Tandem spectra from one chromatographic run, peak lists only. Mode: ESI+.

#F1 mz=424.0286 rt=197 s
peaks = [(149.094, 13), (189.041, 14), (318.159, 15), (329.107, 17), (331.142, 15), (349.177, 13), (377.221, 17), (393.245, 13), (395.227, 14), (404.247, 15), (413.774, 16), (415.223, 100), (415.731, 14), (421.220, 13)]

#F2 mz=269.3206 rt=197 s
peaks = [(103.054, 50), (130.996, 36), (132.050, 38), (165.067, 34), (175.113, 53), (197.118, 38), (211.104, 42), (231.139, 34), (243.046, 37), (249.116, 46), (250.966, 41), (251.126, 41), (267.111, 49), (267.154, 100)]

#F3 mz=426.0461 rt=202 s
peaks = [(133.085, 41), (155.098, 52), (195.121, 31), (243.145, 55), (254.143, 31), (295.692, 31), (346.771, 30), (395.233, 30), (406.734, 33), (414.760, 51), (415.256, 31), (417.241, 100), (417.737, 100), (423.274, 31)]

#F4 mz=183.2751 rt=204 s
peaks = [(120.015, 3), (121.972, 6), (141.958, 15), (145.101, 5), (146.943, 5), (156.076, 3), (156.104, 6), (156.138, 100), (157.144, 7), (158.079, 5), (163.111, 5)]

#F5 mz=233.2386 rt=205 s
peaks = [(98.097, 73), (103.043, 76), (105.971, 86), (143.994, 61), (147.194, 57), (161.135, 61), (163.004, 100), (175.145, 100), (176.853, 65), (231.082, 71), (231.146, 71)]

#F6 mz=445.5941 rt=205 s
peaks = [(133.086, 21), (134.084, 19), (177.108, 31), (221.139, 31), (232.129, 30), (307.174, 21), (417.255, 18), (436.770, 35), (437.278, 36), (437.775, 26), (439.251, 100), (439.750, 86), (443.162, 23), (443.473, 19)]

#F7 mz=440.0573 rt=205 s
peaks = [(133.088, 60), (151.086, 42), (232.125, 49), (254.140, 97), (261.112, 45), (276.156, 41), (395.226, 93), (415.215, 44), (426.265, 43), (428.763, 100), (436.213, 42), (437.237, 79), (437.277, 78), (437.789, 62)]

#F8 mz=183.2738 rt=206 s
peaks = [(88.050, 10), (97.991, 17), (105.036, 16), (139.041, 13), (140.953, 19), (141.954, 15), (142.961, 16), (145.102, 14), (156.137, 100), (156.821, 6), (157.140, 14), (173.080, 23)]

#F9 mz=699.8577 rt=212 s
peaks = [(135.080, 24), (155.083, 23), (178.114, 25), (239.145, 26), (247.074, 28), (345.067, 25), (484.271, 25), (521.224, 32), (696.901, 78), (697.239, 37), (697.357, 43), (697.405, 100), (697.482, 27), (697.890, 48)]

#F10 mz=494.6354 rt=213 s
peaks = [(133.083, 51), (205.054, 25), (221.137, 70), (234.128, 28), (265.158, 48), (328.845, 42), (330.188, 27), (353.241, 31), (479.240, 51), (481.228, 39), (490.821, 31), (492.262, 100), (492.312, 26), (492.559, 28)]

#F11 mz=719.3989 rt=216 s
peaks = [(133.087, 70), (135.001, 42), (167.126, 38), (182.057, 33), (199.056, 36), (202.105, 42), (333.152, 36), (416.114, 34), (593.874, 41), (710.390, 40), (716.193, 50), (716.930, 79), (717.247, 36), (719.400, 100)]

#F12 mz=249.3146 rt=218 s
peaks = [(110.970, 81), (112.987, 85), (119.085, 31), (145.098, 61), (159.055, 39), (176.953, 91), (194.085, 29), (203.047, 100), (209.969, 66), (218.089, 73), (222.065, 83), (238.062, 69), (247.135, 68), (247.239, 31)]

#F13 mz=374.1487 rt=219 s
peaks = [(131.073, 32), (133.086, 72), (155.100, 100), (175.094, 36), (177.107, 31), (182.906, 34), (221.135, 41), (222.065, 39), (233.067, 42), (292.873, 35), (326.079, 48), (355.169, 38), (366.191, 53), (372.430, 50)]

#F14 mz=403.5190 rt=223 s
peaks = [(124.048, 46), (133.086, 91), (146.089, 45), (155.098, 100), (175.100, 70), (177.112, 88), (199.123, 49), (221.138, 84), (243.155, 50), (265.167, 44), (309.194, 80), (371.230, 53), (385.099, 48), (393.247, 52)]

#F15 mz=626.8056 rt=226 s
peaks = [(133.084, 100), (239.141, 45), (243.155, 54), (283.149, 47), (312.078, 50), (375.230, 56), (407.052, 66), (559.106, 45), (582.357, 83), (582.856, 50), (621.732, 48), (624.215, 46), (624.364, 45), (625.226, 46)]

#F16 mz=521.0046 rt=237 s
peaks = [(133.086, 48), (146.089, 32), (177.109, 48), (199.121, 35), (221.136, 100), (236.126, 39), (254.143, 32), (266.163, 36), (279.840, 35), (309.189, 60), (324.199, 39), (487.549, 38), (505.539, 37), (520.997, 43)]

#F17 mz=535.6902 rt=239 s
peaks = [(133.087, 100), (199.120, 39), (221.143, 98), (224.109, 41), (243.150, 41), (265.136, 41), (265.159, 83), (296.178, 43), (309.190, 46), (511.269, 48), (523.037, 40), (524.553, 45), (533.182, 55), (533.269, 39)]

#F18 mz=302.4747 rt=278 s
peaks = [(111.051, 16), (137.131, 11), (169.067, 12), (169.145, 14), (183.190, 12), (221.243, 10), (225.050, 15), (229.025, 11), (236.236, 10), (244.199, 12), (266.247, 100), (267.250, 11), (268.279, 14), (284.250, 11)]

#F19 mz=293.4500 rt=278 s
peaks = [(99.012, 33), (102.086, 29), (114.088, 34), (147.074, 36), (160.134, 100), (160.190, 15), (194.824, 51), (214.947, 25), (225.268, 19), (227.063, 40), (237.214, 48), (258.032, 41), (273.232, 61), (291.232, 39)]

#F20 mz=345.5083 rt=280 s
peaks = [(108.083, 88), (120.075, 45), (209.239, 51), (226.214, 100), (227.054, 53), (227.210, 59), (286.121, 55), (291.194, 55), (294.207, 53), (319.258, 59), (327.127, 47), (329.163, 44), (343.203, 63), (343.269, 84)]

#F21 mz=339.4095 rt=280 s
peaks = [(124.026, 43), (128.933, 63), (133.098, 32), (154.013, 42), (159.116, 34), (165.086, 33), (197.827, 37), (243.032, 39), (244.982, 100), (245.014, 40), (281.162, 29), (283.076, 32), (314.318, 31), (337.107, 45)]

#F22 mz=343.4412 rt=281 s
peaks = [(79.974, 74), (165.158, 68), (215.046, 59), (226.218, 100), (239.219, 67), (259.126, 62), (262.971, 81), (284.132, 71), (305.082, 75), (305.169, 65), (311.226, 61), (323.309, 68), (327.210, 64), (341.333, 75)]

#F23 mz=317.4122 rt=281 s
peaks = [(111.042, 14), (129.053, 24), (131.051, 31), (152.037, 21), (161.128, 18), (171.135, 21), (233.147, 19), (239.229, 11), (247.137, 28), (279.037, 21), (279.154, 11), (281.177, 22), (315.225, 100), (315.264, 6)]

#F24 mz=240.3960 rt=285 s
peaks = [(98.091, 71), (100.973, 94), (113.088, 89), (132.992, 58), (135.026, 73), (174.002, 74), (177.105, 68), (184.177, 58), (199.940, 52), (202.092, 94), (208.115, 76), (217.119, 76), (218.105, 66), (222.149, 100)]

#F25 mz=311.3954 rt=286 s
peaks = [(97.906, 28), (130.965, 46), (137.182, 42), (161.095, 64), (164.979, 47), (175.979, 66), (188.012, 47), (211.169, 42), (219.088, 43), (239.038, 70), (295.187, 54), (302.181, 72), (309.109, 28), (309.163, 100)]

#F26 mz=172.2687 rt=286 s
peaks = [(115.038, 81), (128.980, 100), (130.974, 62), (130.999, 77), (132.003, 89), (155.039, 66), (169.982, 87), (170.150, 77)]

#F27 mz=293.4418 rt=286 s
peaks = [(102.104, 23), (108.036, 32), (108.054, 27), (109.026, 22), (121.038, 30), (156.996, 80), (171.156, 26), (234.066, 24), (251.036, 22), (261.949, 23), (273.216, 100), (273.966, 23), (277.213, 22), (291.130, 23)]

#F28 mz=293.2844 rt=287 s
peaks = [(142.124, 35), (146.931, 26), (156.995, 80), (158.991, 29), (160.066, 32), (160.094, 34), (160.134, 100), (161.134, 30), (188.957, 38), (194.092, 38), (212.985, 29), (251.039, 63), (252.049, 30), (279.839, 25)]

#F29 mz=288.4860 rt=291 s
peaks = [(103.096, 100), (125.017, 86), (126.932, 65), (155.141, 68), (158.121, 73), (166.093, 78), (166.118, 81), (188.900, 64), (203.985, 70), (253.172, 68), (254.246, 60), (263.103, 67), (273.193, 67), (273.219, 65)]

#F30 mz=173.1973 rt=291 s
peaks = [(86.914, 34), (99.004, 70), (114.955, 59), (125.028, 100), (125.101, 27), (130.008, 59), (132.999, 66), (142.989, 51), (145.961, 78), (151.074, 83), (152.985, 59), (155.106, 31), (156.104, 61), (165.946, 73)]

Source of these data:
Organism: Homo sapiens
Instrument: maXis
This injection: method: electrospray ionization (positive), C18 reverse phase, maXis Impact; extract: ethanol-water (1:1); clinical group: healthy; material: skin swab
Study: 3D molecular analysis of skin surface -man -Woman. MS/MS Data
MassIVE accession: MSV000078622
